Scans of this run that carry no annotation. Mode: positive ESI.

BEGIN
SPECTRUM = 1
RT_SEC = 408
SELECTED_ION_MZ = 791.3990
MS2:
322.1300(100)
343.2499(49)
361.1668(50)
374.1463(41)
388.2859(70)
414.6611(71)
421.8862(55)
451.0846(64)
520.7222(58)
537.8389(64)
548.2455(47)
572.2276(62)
614.3743(45)
628.3273(47)
654.3032(57)
662.8051(50)
705.4550(38)
712.5062(82)
END

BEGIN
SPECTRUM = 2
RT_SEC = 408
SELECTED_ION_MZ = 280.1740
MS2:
90.0504(10)
91.0532(12)
108.0864(19)
109.1095(10)
127.0208(12)
173.0532(12)
201.0541(41)
201.1281(10)
202.0509(100)
202.0647(15)
221.1230(12)
224.1474(14)
225.1598(10)
237.1533(15)
250.1714(16)
265.1829(35)
266.0895(12)
280.1752(31)
END

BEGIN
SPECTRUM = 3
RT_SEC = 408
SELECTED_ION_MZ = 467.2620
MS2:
101.0587(55)
109.0730(83)
114.0985(93)
155.1334(78)
161.1063(91)
241.1611(54)
268.1376(56)
268.2175(54)
304.7597(62)
320.1990(73)
352.7449(80)
370.3291(73)
386.2202(73)
411.3334(100)
420.3539(55)
427.1202(69)
435.3102(79)
437.7170(90)
END

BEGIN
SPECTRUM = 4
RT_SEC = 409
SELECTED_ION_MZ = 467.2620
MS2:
107.0956(30)
111.0448(34)
114.0548(34)
114.0898(34)
114.0974(47)
155.1328(36)
162.0961(29)
196.1738(38)
220.1810(35)
225.1730(30)
268.2113(35)
276.7284(63)
371.1394(29)
386.2324(31)
407.2262(31)
427.2047(48)
456.4076(29)
467.2676(100)
END

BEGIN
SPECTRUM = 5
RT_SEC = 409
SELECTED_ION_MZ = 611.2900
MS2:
128.1159(21)
184.1712(90)
184.1831(19)
227.1831(58)
228.1603(23)
290.1809(30)
322.2502(24)
340.2639(23)
389.0078(18)
400.2112(38)
411.2832(18)
418.1700(19)
426.2306(66)
480.3925(19)
497.2801(44)
552.3240(24)
564.2919(20)
593.4706(100)
END

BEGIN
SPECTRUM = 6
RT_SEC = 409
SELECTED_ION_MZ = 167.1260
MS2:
55.0518(7)
74.0211(15)
84.9621(68)
93.0728(7)
95.0510(7)
105.0396(7)
124.0853(7)
126.0457(6)
126.0538(14)
127.0564(100)
139.0597(6)
140.0497(6)
141.0667(6)
152.0646(22)
153.0576(11)
153.0741(7)
158.0887(7)
165.0746(8)
END

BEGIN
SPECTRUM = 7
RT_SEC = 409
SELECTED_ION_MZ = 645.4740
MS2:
100.0546(13)
121.1125(19)
125.0706(17)
157.0605(13)
184.1699(22)
287.2464(14)
290.1897(14)
361.1245(16)
453.3681(13)
453.8098(16)
484.9973(14)
529.7286(13)
572.4143(12)
601.2336(13)
602.3289(16)
636.4788(17)
636.9874(18)
645.4811(100)
END

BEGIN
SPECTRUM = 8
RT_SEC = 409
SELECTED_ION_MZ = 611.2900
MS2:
183.0692(27)
184.1695(54)
189.1333(26)
199.0986(29)
262.1830(51)
266.2053(25)
277.1464(25)
310.1052(27)
341.2707(23)
349.0918(34)
410.3381(44)
412.1125(40)
438.9834(24)
466.4044(66)
508.3518(28)
593.4608(100)
594.4497(54)
595.0737(42)
END

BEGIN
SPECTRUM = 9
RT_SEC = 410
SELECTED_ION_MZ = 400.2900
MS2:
95.0890(26)
123.1140(27)
145.1017(31)
161.1368(34)
171.1226(20)
193.1260(24)
217.1754(25)
217.1966(23)
227.1848(29)
259.1833(36)
259.2088(76)
273.1011(26)
318.2444(100)
359.1495(42)
359.1992(45)
359.2233(29)
383.2250(28)
383.2676(28)
END

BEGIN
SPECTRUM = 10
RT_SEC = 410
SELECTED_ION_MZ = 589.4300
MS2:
85.0651(40)
100.1136(63)
114.0939(83)
149.0249(40)
184.1639(37)
204.9912(38)
247.1760(35)
264.1471(46)
296.2481(40)
404.1579(53)
411.3622(46)
466.8737(70)
488.8700(58)
507.1820(100)
517.4028(36)
530.3130(59)
536.4212(40)
580.4464(42)
END

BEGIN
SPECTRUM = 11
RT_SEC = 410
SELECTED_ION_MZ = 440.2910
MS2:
99.0480(31)
112.0883(64)
112.1173(46)
114.1005(34)
117.0948(72)
152.1139(32)
216.1117(52)
218.1236(37)
240.0339(35)
248.1821(39)
269.9583(59)
317.1028(35)
341.1730(39)
341.1814(100)
359.2430(41)
400.2463(32)
400.3195(32)
422.2573(60)
END

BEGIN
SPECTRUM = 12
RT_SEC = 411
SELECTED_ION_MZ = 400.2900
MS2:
91.0549(50)
109.1102(79)
112.1160(80)
117.0709(55)
135.0882(52)
135.1244(93)
157.1079(50)
229.0492(60)
253.2296(75)
259.2058(100)
279.2268(53)
283.1353(60)
286.1681(93)
288.2192(61)
325.1222(82)
344.1884(68)
359.1230(68)
383.2670(60)
END

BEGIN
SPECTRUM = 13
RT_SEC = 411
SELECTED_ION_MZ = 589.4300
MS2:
184.1715(97)
365.2314(44)
378.3110(91)
381.2398(41)
381.3018(85)
394.2997(52)
416.3371(52)
432.3230(51)
450.1101(40)
459.8833(44)
481.8754(43)
516.4159(55)
516.9077(100)
529.1808(46)
571.2635(42)
571.4170(51)
579.9443(46)
580.4341(54)
END

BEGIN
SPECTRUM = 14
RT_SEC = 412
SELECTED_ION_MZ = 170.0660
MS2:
92.0443(5)
92.0526(15)
93.0580(100)
115.0529(5)
128.0633(10)
141.0670(11)
141.0801(5)
142.0698(5)
152.0612(8)
153.0693(6)
153.0779(4)
END

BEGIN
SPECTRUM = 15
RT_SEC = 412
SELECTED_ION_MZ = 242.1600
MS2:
81.0204(9)
157.0912(24)
158.1202(6)
167.0744(6)
170.0937(13)
182.1015(14)
184.1116(8)
184.1217(7)
185.1190(100)
185.1314(23)
186.1283(14)
198.1321(7)
199.1328(16)
201.1503(12)
223.1072(5)
224.1467(11)
228.1659(6)
END

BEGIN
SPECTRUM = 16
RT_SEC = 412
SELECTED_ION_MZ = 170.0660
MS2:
92.0517(15)
93.0587(100)
93.0684(20)
99.0540(6)
128.0616(5)
141.0691(6)
141.0757(5)
142.0663(5)
151.0609(5)
152.0618(13)
END

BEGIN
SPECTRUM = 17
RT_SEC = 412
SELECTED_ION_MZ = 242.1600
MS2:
105.0695(30)
119.0833(10)
127.0573(15)
133.0865(14)
158.1107(11)
171.1058(20)
182.0936(12)
185.1186(83)
185.1275(84)
186.1294(19)
186.1413(35)
198.1240(15)
198.1352(13)
199.1395(11)
209.1221(28)
210.1292(13)
224.1458(100)
228.0841(16)
END

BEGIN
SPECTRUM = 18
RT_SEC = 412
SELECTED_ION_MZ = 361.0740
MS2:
93.0716(44)
107.0909(52)
114.0870(39)
159.1238(37)
165.0287(38)
171.1203(100)
196.1726(46)
200.2165(43)
230.2036(36)
251.0520(31)
263.0977(65)
265.1172(31)
279.1168(48)
280.2068(38)
292.2325(38)
309.8596(46)
325.1317(91)
333.0970(43)
END

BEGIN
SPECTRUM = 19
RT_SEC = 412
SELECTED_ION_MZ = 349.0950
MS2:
115.0593(5)
119.0435(69)
120.0485(7)
136.1200(5)
158.9675(100)
181.0671(6)
189.0489(10)
204.9805(4)
208.1963(4)
213.0564(5)
213.2159(4)
229.0435(8)
229.1281(7)
233.0418(22)
257.0371(4)
289.0998(12)
289.1186(7)
END

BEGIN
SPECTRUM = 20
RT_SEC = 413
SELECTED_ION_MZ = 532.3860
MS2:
100.1113(47)
196.1709(63)
228.1618(100)
266.2088(46)
266.2207(54)
268.2120(66)
275.2125(54)
310.1714(46)
333.2655(45)
340.2860(47)
342.2554(42)
396.3271(51)
403.2518(66)
432.3534(67)
447.0146(68)
459.8721(49)
514.3848(45)
515.2712(56)
END

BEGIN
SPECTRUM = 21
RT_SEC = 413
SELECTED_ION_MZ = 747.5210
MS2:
254.2206(44)
317.1591(45)
349.1247(70)
381.2413(45)
468.7465(49)
511.2626(43)
514.8043(45)
529.8938(44)
599.5425(48)
659.3954(80)
661.9163(43)
668.4318(63)
677.4109(43)
690.5766(77)
697.4072(100)
730.4310(82)
730.8816(46)
738.4977(89)
END

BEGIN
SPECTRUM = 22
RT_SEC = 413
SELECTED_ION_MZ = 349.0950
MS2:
119.0446(58)
155.0801(5)
158.9670(100)
159.9719(10)
161.0561(4)
189.0607(5)
229.0434(6)
233.0394(9)
233.0489(5)
257.0394(11)
280.2108(4)
289.1100(4)
303.1219(6)
END

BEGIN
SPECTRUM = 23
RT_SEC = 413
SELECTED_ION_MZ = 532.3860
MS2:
114.0931(100)
184.1755(61)
196.1718(78)
210.1528(83)
231.1087(59)
265.1137(56)
266.2146(82)
276.7268(69)
311.7569(51)
322.2560(81)
336.2247(59)
399.2751(62)
431.8371(71)
431.8505(60)
440.8820(98)
459.8727(64)
468.3998(99)
515.3006(53)
END

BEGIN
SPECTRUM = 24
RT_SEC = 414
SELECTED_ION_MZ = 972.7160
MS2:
669.2420(42)
670.2490(5)
877.2252(3)
972.7087(100)
END

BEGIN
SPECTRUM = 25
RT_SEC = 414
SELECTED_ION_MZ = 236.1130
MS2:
220.1161(5)
221.1208(100)
222.1221(11)
END

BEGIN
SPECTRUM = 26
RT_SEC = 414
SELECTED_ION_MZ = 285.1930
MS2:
93.0757(24)
105.0686(23)
128.0721(28)
131.0829(20)
145.1003(38)
147.1200(46)
157.0989(40)
171.1211(49)
173.1307(27)
174.1412(25)
185.1373(20)
211.1506(19)
225.1619(21)
240.2319(100)
240.2476(40)
241.2363(24)
242.1936(21)
256.2253(28)
END

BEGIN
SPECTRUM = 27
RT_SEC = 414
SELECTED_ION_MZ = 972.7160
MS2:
669.2421(100)
670.2410(6)
972.7070(73)
END

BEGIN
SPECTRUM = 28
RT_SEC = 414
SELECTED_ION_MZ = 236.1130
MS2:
208.1111(11)
220.1113(10)
221.1206(100)
222.1198(12)
222.1289(5)
END

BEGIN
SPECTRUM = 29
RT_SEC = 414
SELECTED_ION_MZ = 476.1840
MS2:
129.0196(10)
167.0118(13)
180.0007(45)
181.9981(9)
189.0058(35)
208.0313(28)
212.0081(100)
217.0356(16)
225.0428(14)
236.0615(21)
240.0390(83)
245.0668(11)
268.0701(49)
283.0878(8)
287.0456(12)
296.1024(22)
299.1178(9)
343.1067(16)
END

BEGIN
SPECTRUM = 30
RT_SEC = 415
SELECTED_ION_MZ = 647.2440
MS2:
225.0403(12)
225.0532(11)
297.1046(24)
299.1156(32)
343.1090(100)
344.1106(11)
395.1043(13)
403.1225(11)
469.1822(13)
481.1017(63)
482.1101(17)
495.1699(11)
495.6841(13)
513.1648(91)
525.2375(26)
527.1788(14)
531.1802(16)
629.2493(14)
END

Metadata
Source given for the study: cover crops
Preparation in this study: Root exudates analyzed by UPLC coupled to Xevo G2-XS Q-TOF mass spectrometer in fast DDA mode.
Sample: material: root exudate
Data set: CoverCrop RootExudates LCMS/MS DDA
Tags: cover crops
Accession: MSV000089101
